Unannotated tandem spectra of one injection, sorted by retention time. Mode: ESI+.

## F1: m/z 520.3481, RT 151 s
177.119 100
503.294 61
504.312 52
133.094 44
320.119 41
265.149 39
235.095 35
305.073 35
337.095 34
305.151 32
185.130 31
233.075 31
271.092 31
343.107 31

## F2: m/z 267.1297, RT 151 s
249.106 100
250.108 16
250.128 11
219.102 8
187.073 8
189.086 6
111.041 6
177.172 5
172.045 5
217.113 5
204.080 5
117.091 5
221.114 5
161.088 5

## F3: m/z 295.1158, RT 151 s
295.120 100
133.042 36
279.143 20
199.120 16
134.057 14
259.053 13
139.114 12
178.024 12
203.066 12
233.147 12
145.054 12
169.044 11
115.034 11
166.079 11

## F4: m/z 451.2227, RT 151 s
393.218 100
267.113 65
251.135 54
251.090 51
349.177 46
139.053 44
391.105 43
265.131 42
239.169 41
128.094 41
366.145 40
432.178 37
295.079 36
344.060 36

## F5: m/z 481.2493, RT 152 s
481.243 100
315.107 3
479.210 2
273.108 2
327.119 2
234.109 2
239.132 2
463.209 2
233.093 2
265.080 2
133.042 2
115.039 2
267.058 2
169.066 2

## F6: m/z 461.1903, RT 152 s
191.108 100
133.048 92
459.280 87
133.089 68
203.073 59
263.127 58
173.100 57
209.116 53
177.111 51
245.121 48
115.037 44
149.062 38
107.048 34
178.116 28

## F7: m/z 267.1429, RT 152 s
249.093 100
249.123 92
250.111 35
237.094 24
250.135 18
161.072 18
173.043 17
189.081 16
249.167 13
223.230 10
233.230 9
207.095 9
234.070 9
265.151 9

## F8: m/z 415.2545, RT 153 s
133.082 100
177.108 68
221.134 21
89.056 19
371.218 16
327.198 16
283.170 15
134.086 10
222.138 9
265.158 8
175.094 6
309.188 6
239.145 6
195.122 5

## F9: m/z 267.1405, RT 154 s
249.106 100
250.110 16
187.070 7
223.136 5
159.074 5
265.133 5
249.146 4
204.077 4
135.120 4
192.064 4
161.130 3
162.063 3
250.141 3
120.073 3

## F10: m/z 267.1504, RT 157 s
267.151 100
249.112 100
250.112 18
187.074 6
231.103 6
189.101 5
159.081 4
234.114 4
112.121 3
204.085 3
251.126 3
237.110 3
207.118 3
169.138 3

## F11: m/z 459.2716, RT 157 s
133.083 100
177.110 62
415.270 23
309.208 18
221.143 16
371.263 14
371.232 12
265.173 11
89.059 11
265.146 11
194.125 10
178.108 10
327.185 10
267.187 10

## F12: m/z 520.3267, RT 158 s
503.288 100
219.098 48
133.091 45
504.298 36
133.071 31
267.158 29
211.084 28
504.349 27
237.124 24
279.136 24
327.106 24
293.092 23
222.127 20
261.127 17

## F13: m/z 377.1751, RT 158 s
163.074 100
207.057 98
160.079 79
95.041 77
95.087 74
208.079 66
210.120 64
361.173 56
171.110 52
183.077 52
260.143 51
149.075 47
192.141 47
211.051 47

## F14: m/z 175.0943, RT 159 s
175.095 100
157.106 15
127.040 13
97.030 12
157.081 10
111.076 10
116.080 10
159.010 10

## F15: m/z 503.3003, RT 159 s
133.083 100
221.139 60
177.114 53
89.060 37
239.153 37
283.187 37
327.202 33
459.294 30
431.170 30
415.256 29
441.267 28
134.083 25
237.139 24
267.114 24

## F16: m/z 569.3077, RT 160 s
181.056 100
181.027 55
237.096 26
250.112 25
219.122 24
249.113 24
257.135 22
249.124 22
325.173 22
343.106 22
319.136 20
233.088 19
337.104 18
211.095 17

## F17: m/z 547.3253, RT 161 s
133.088 100
177.107 57
545.188 41
131.063 37
169.042 29
415.312 26
268.158 26
481.274 25
181.049 24
459.267 24
182.069 22
201.114 21
223.030 21
233.080 21

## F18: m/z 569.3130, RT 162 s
569.307 100
219.106 7
249.100 5
206.052 4
337.165 4
267.131 3
299.067 3
227.128 3
203.074 3
239.072 3
182.059 3
170.037 3
163.071 3
181.023 2

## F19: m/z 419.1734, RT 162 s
249.108 100
265.125 22
167.078 20
235.095 20
401.149 19
205.077 16
375.255 16
161.075 13
272.163 13
160.082 13
265.096 12
167.057 11
250.140 11
205.102 10

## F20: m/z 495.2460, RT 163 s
437.236 100
279.140 30
295.137 28
313.145 25
493.224 19
235.075 19
277.128 18
181.044 16
280.148 16
180.086 16
277.076 15
185.049 14
438.246 13
267.120 12

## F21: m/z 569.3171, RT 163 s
569.323 100
219.101 4
249.120 3
237.115 3
267.129 3
181.039 2
566.364 2
250.121 1
325.182 1
567.244 1
171.083 1
249.089 1
297.161 1
283.163 1

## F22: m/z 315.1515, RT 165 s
149.055 100
279.127 47
249.096 34
211.069 33
313.109 28
237.080 25
277.113 22
253.133 21
225.080 21
212.080 20
297.123 20
109.064 19
105.028 19
238.090 19

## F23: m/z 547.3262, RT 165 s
547.330 100
177.110 71
89.057 68
545.197 67
181.054 45
133.080 41
265.146 39
221.156 35
176.094 22
413.149 22
247.093 21
321.130 20
337.142 20
161.051 19

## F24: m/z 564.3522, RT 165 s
564.345 100
133.086 26
251.099 25
547.331 24
131.065 13
307.139 12
323.174 12
432.148 11
431.152 10
271.109 9
337.098 9
309.193 9
323.134 9
503.304 9

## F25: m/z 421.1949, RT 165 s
421.196 100
167.064 15
249.123 15
211.092 11
163.072 11
181.034 11
387.191 9
249.091 9
149.134 8
209.066 8
405.210 7
166.054 7
134.061 7
356.187 7

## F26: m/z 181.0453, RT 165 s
181.045 100
161.117 19
153.049 14
172.084 10
171.069 7

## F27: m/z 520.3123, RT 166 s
520.308 100
503.277 82
133.074 26
177.100 21
504.278 20
89.053 10
219.086 9
133.095 7
221.128 5
131.061 4
505.281 4
240.154 3
283.155 3
178.105 3

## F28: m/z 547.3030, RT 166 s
547.310 100
133.076 44
545.182 38
177.111 30
545.229 25
89.055 24
309.200 18
265.170 18
279.139 18
307.150 15
327.187 15
309.164 14
283.142 13
101.065 12

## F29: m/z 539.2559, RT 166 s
181.029 100
481.224 54
537.232 40
181.066 39
289.134 35
325.078 31
343.081 28
345.148 26
249.108 26
344.084 25
249.043 24
181.003 23
261.074 22
305.070 21

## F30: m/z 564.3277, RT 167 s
177.104 100
503.276 96
547.340 85
133.086 53
175.095 48
249.124 42
548.250 34
504.284 30
323.129 29
504.309 29
307.133 28
337.106 27
353.210 27
561.325 27

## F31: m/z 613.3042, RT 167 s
613.313 100
181.031 4
351.140 4
277.018 4
611.206 4
435.125 3
351.164 3
368.247 3
431.150 3
254.985 3
106.083 3
193.087 3
453.222 3
503.285 3

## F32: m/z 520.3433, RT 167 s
503.330 100
503.280 65
133.092 47
504.273 32
133.071 31
89.066 27
177.117 26
504.350 19
504.328 18
177.101 15
517.304 12
134.086 11
221.150 11
309.144 11

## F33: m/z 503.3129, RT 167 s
503.316 100
133.089 75
89.061 39
177.114 39
221.143 17
221.113 16
283.152 15
415.265 12
311.091 8
371.194 8
178.115 8
175.093 8
353.205 7
183.074 7

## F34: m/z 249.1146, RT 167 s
187.074 100
159.073 97
231.082 54
231.100 47
189.109 41
172.094 39
157.071 39
162.108 37
175.062 36
167.058 34
99.039 33
204.073 32
216.080 32
174.050 31

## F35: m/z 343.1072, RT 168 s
181.030 100
181.047 87
182.060 22
325.049 22
163.076 17
307.162 17
325.103 16
199.064 14
163.053 13
185.173 11
182.014 10
183.030 10
231.099 9
291.222 9

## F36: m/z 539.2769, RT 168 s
481.247 100
181.045 62
482.255 26
182.045 19
275.105 16
343.109 11
267.154 10
437.223 10
197.031 9
103.048 8
193.083 8
333.187 8
167.061 7
267.105 7

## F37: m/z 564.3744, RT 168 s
547.320 100
133.080 25
548.333 19
321.130 17
387.142 12
503.289 12
561.309 10
89.059 10
465.127 10
307.149 10
545.239 10
175.096 10
177.107 9
275.094 9

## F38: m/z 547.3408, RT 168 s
133.082 100
177.105 94
89.057 48
131.072 37
283.174 32
327.192 29
221.131 26
239.145 26
531.244 25
249.116 23
251.118 22
103.036 19
459.254 17
222.135 17

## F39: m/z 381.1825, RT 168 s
363.150 100
345.132 44
346.139 30
251.125 26
181.041 25
233.119 22
365.151 21
249.104 19
245.127 18
299.121 17
365.199 17
337.189 16
139.047 16
197.080 16

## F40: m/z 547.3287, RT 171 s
133.089 100
177.118 85
177.095 36
89.061 36
221.145 26
327.208 19
221.125 19
131.073 18
503.313 16
353.232 14
178.120 13
283.178 11
265.172 11
309.197 11

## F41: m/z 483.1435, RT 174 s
181.050 100
249.109 73
267.159 53
481.243 43
343.101 37
182.053 31
137.033 28
267.113 26
137.057 24
325.081 23
250.122 22
153.124 20
281.143 20
480.196 20

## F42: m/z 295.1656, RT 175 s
139.045 100
235.068 93
253.082 93
293.137 68
177.110 66
133.078 61
211.076 47
85.062 42
217.155 40
98.973 39
162.102 38
237.076 38
153.074 38
277.117 36

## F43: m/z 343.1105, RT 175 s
181.048 100
163.073 35
137.066 18
327.150 18
325.084 15
137.050 13
189.083 13
95.083 11
151.076 11
182.042 10
205.044 10
295.123 9
133.060 9
267.121 9

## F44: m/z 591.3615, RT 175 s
133.087 100
177.114 28
89.059 24
221.145 17
353.217 11
221.116 10
397.257 9
485.306 8
87.048 8
307.156 8
178.113 8
307.060 8
234.086 8
133.065 7

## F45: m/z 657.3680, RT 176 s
657.359 100
181.049 6
267.154 5
370.224 3
341.167 2
415.172 2
203.109 2
167.072 2
311.068 2
283.124 2
134.053 2
155.084 2
654.430 2
407.202 2

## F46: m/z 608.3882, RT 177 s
608.395 100
591.349 29
267.157 29
133.090 28
177.126 24
605.326 21
177.102 16
592.350 15
365.219 14
591.426 14
265.094 13
197.080 12
179.137 12
365.144 11

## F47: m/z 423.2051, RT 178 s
167.069 100
405.191 28
355.157 28
387.177 25
168.072 19
163.073 15
193.095 13
219.102 10
181.085 9
423.206 8
356.145 8
187.075 7
177.090 7
233.114 6

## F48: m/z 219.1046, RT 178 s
219.101 100
189.091 18
201.090 14
174.066 13
201.071 13
142.076 9
157.082 8
175.070 8
172.096 7
173.129 6
152.987 5
187.070 5
190.095 5

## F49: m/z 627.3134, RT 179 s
569.339 100
367.220 86
309.146 74
365.195 68
267.151 66
181.050 62
285.126 60
271.103 57
445.203 46
267.177 41
181.099 38
310.174 37
159.080 37
217.098 36

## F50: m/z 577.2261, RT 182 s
445.190 100
331.128 98
575.216 96
446.198 93
205.100 91
167.113 85
133.073 78
419.157 78
251.105 68
307.090 66
444.172 64
255.094 57
109.092 56
305.144 56

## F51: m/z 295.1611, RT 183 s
295.161 100
139.050 11
234.090 10
179.070 9
293.171 7
259.180 7
275.081 7
121.038 7
135.046 7
233.146 6
95.048 6
241.086 6
211.068 6
236.134 5

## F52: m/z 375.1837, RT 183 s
177.096 100
221.117 56
193.086 40
195.101 31
167.059 18
167.081 16
180.074 14
203.106 14
359.131 13
137.043 13
213.185 12
204.110 11
191.094 11
161.044 10

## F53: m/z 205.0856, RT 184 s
173.062 100
189.112 48
190.068 35
145.062 27
174.064 26
117.079 13
175.032 12
147.047 11
160.072 11
94.079 9
189.089 9
191.069 7
171.087 3
173.825 3

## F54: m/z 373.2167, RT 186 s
211.166 100
193.149 19
175.147 14
212.175 13
133.087 10
95.082 10
191.141 8
135.115 8
119.084 7
137.090 7
123.111 5
109.100 5
194.162 4
174.144 4

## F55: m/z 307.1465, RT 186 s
307.144 100
305.136 14
173.087 7
291.086 7
161.095 5
153.019 5
289.123 5
305.168 5
237.094 5
271.173 4
165.091 4
128.106 4
157.050 4
137.039 4

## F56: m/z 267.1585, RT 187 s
249.109 100
209.114 82
249.151 64
175.062 38
182.111 34
243.062 32
210.129 28
185.108 28
203.144 28
207.154 27
208.125 27
206.101 27
206.067 26
231.132 26

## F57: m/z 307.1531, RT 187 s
307.150 100
305.126 8
141.085 6
125.094 6
122.058 4
271.173 4
167.102 4
225.170 4
253.216 4
289.086 4
242.128 4
289.189 4
273.166 3
219.100 3

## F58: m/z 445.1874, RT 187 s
445.185 100
145.109 7
109.097 7
261.107 7
239.114 6
254.140 6
195.120 6
205.081 6
127.079 6
163.073 6
219.065 6
305.096 5
443.217 5
161.132 5

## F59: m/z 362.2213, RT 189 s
133.086 100
177.112 43
89.056 39
178.117 21
221.145 17
87.046 13
117.088 13
235.088 11
360.188 11
177.089 10
196.132 10
195.128 10
161.097 9
360.230 9

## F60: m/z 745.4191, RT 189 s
745.427 100
743.453 3
181.055 3
211.168 3
183.111 3
342.122 3
181.103 3
251.135 3
741.464 3
367.174 2
325.116 2
484.247 2
343.120 2
449.254 2

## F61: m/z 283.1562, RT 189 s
99.044 100
281.155 66
281.137 53
118.066 45
97.064 44
276.163 39
109.099 37
179.072 37
160.057 36
247.127 36
249.111 36
168.151 35
141.046 33
237.219 32

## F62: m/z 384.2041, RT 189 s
384.208 100
133.088 80
89.061 63
177.115 63
338.226 51
149.064 40
382.195 38
267.047 37
135.104 36
170.099 36
331.229 35
365.190 34
325.185 33
102.068 32

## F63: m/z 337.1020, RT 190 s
335.191 100
335.152 60
285.142 44
229.087 44
277.148 31
167.071 30
279.127 30
219.120 29
167.105 27
318.121 27
169.081 26
271.153 23
319.185 20
133.064 19

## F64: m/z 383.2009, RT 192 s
133.085 100
89.060 35
381.192 26
177.117 19
283.186 10
123.118 10
221.132 10
164.111 10
221.075 10
364.205 10
124.061 9
284.160 9
309.198 9
345.219 9

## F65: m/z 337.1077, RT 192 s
337.104 100
335.188 32
99.039 12
139.104 11
161.015 11
123.046 10
235.171 10
120.042 10
283.154 9
289.117 9
173.075 8
259.154 8
283.128 8
303.128 8

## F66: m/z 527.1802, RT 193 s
181.051 100
185.082 22
199.065 11
343.105 9
182.053 8
344.105 3
153.058 3
325.095 2
275.096 2
326.099 2

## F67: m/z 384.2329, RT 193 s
133.088 100
89.056 55
221.139 52
177.113 50
175.086 49
155.105 28
366.226 28
307.182 26
382.199 25
205.091 25
269.112 25
225.117 23
371.222 23
178.108 23

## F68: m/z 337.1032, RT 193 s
337.103 100
335.186 46
129.059 12
173.087 11
312.125 11
319.148 9
210.123 8
279.200 7
239.158 6
178.122 6
215.136 6
81.070 6
283.157 6
289.122 6

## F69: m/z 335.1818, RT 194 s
335.178 100
279.161 19
333.117 16
133.081 15
261.184 14
103.074 14
105.028 13
217.150 13
133.105 12
167.042 12
182.133 11
131.068 11
173.072 11
299.132 10

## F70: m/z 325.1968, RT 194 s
181.050 100
325.199 83
137.059 39
323.143 27
287.042 17
102.071 16
181.121 13
201.163 13
267.273 13
107.087 13
125.062 13
155.104 13
219.108 12
121.102 12

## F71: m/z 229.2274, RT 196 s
184.167 100
211.088 66
149.070 57
149.048 42
105.025 26
105.038 17
211.119 15
185.162 14
150.085 12
179.079 12
212.113 12
150.057 11
141.035 10
107.089 9

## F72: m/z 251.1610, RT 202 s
251.165 100
153.096 11
170.089 9
215.103 9
249.145 9
215.146 6
192.147 6
192.104 6
85.063 2

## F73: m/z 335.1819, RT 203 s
335.180 100
184.073 16
261.237 10
161.103 10
239.159 10
253.146 10
291.130 9
273.039 9
151.102 8
217.021 8
93.015 8
220.062 8
201.118 7
289.085 7

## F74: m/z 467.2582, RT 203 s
177.104 100
151.088 97
465.250 81
239.119 79
103.033 60
465.191 57
155.104 54
133.084 48
143.074 48
447.236 48
287.067 47
192.111 45
365.218 44
107.069 43

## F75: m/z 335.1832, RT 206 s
335.188 100
305.171 12
333.159 10
181.054 10
263.133 9
184.072 9
197.084 9
157.109 9
245.140 9
249.075 9
151.107 8
295.035 8
317.187 8
199.089 8

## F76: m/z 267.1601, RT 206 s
249.143 100
249.113 89
185.117 71
113.060 70
187.079 52
190.119 51
210.093 48
219.216 48
227.115 47
231.132 45
265.146 41
250.147 41
147.113 40
249.190 40

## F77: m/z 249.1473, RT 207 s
249.146 100
230.122 10
115.018 10
159.102 10
159.076 9
105.030 9
147.116 9
218.029 8
133.102 8
247.116 7
231.144 6
208.099 4

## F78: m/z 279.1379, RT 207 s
277.114 100
117.065 85
225.095 82
211.078 63
95.082 62
147.127 62
166.061 53
182.104 52
186.181 52
261.107 51
133.051 49
135.074 48
173.073 47
113.023 43

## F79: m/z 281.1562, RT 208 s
281.155 100
107.047 51
187.111 48
99.042 27
147.065 21
219.140 18
113.100 18
152.020 18
151.112 17
111.042 16
111.081 16
108.034 15
117.074 15
240.236 15

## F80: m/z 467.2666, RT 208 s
467.267 100
465.245 62
351.171 26
448.269 18
451.205 18
147.115 18
352.200 16
367.165 16
407.182 15
93.069 14
167.070 14
156.079 14
271.144 14
134.044 13

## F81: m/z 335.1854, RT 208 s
207.144 100
318.123 79
333.205 77
199.163 71
107.083 70
267.158 67
283.114 65
255.148 63
123.077 61
333.140 61
137.059 56
222.088 56
105.068 52
221.128 51

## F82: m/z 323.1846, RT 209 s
307.198 100
181.052 55
185.025 51
185.158 51
92.057 45
258.136 44
276.122 41
230.211 41
233.135 39
306.214 39
311.171 38
292.062 38
143.081 37
169.103 37

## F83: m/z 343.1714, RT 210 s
181.053 100
163.079 76
325.168 44
325.091 35
199.063 34
182.052 33
181.123 27
133.068 26
164.076 25
139.115 23
189.124 23
83.049 23
307.240 23
307.166 22

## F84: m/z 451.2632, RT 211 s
451.259 100
449.250 42
393.221 15
237.114 13
232.957 12
433.262 12
107.084 10
263.139 10
243.124 9
175.086 9
227.106 9
101.072 9
449.213 9
181.085 8

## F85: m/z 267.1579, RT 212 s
267.155 100
190.087 15
249.143 15
213.190 14
233.146 13
97.103 13
110.055 11
226.112 11
136.076 10
109.057 9
187.114 9
152.087 8
189.138 7
232.096 7

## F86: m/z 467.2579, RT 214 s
467.257 100
465.243 88
267.127 23
251.128 20
127.101 17
273.193 17
291.166 17
267.159 16
449.234 16
187.130 15
151.078 15
351.111 14
407.227 14
192.089 14

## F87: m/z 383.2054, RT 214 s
381.206 100
215.130 57
195.131 40
249.096 27
277.194 26
177.111 26
347.225 24
123.037 24
240.132 24
365.178 21
252.129 18
365.208 18
346.254 18
364.155 17

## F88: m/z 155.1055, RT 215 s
155.109 100
137.098 39
109.098 36
95.084 36
93.072 17
85.027 12
110.104 11
137.058 10
138.103 7
95.109 6
95.054 2
127.109 2

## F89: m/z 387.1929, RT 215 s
387.195 100
253.093 7
303.174 7
143.074 6
236.093 6
196.110 6
369.262 6
199.116 6
263.096 6
261.096 5
325.189 5
299.133 5
266.077 5
262.083 5

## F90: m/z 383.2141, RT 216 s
381.217 100
151.116 75
95.085 64
365.229 63
215.127 62
347.207 46
381.164 42
247.157 41
80.024 40
366.274 40
124.046 40
201.103 38
127.080 37
173.087 35

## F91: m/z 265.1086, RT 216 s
205.082 100
173.057 84
190.060 49
217.085 41
239.013 27
223.092 26
247.117 24
235.101 21
189.092 20
145.066 19
218.059 18
109.064 17
203.079 16
163.143 16

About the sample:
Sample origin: Homo sapiens
Mass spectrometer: maXis
Study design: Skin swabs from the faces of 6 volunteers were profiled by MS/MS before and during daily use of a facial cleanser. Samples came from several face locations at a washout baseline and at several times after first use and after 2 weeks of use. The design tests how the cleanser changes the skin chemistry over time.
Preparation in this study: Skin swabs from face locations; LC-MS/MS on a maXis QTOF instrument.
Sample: material: facial skin swab; treatment: Colgate facial cleanser; time: day 1, 4 hours after first use
Project: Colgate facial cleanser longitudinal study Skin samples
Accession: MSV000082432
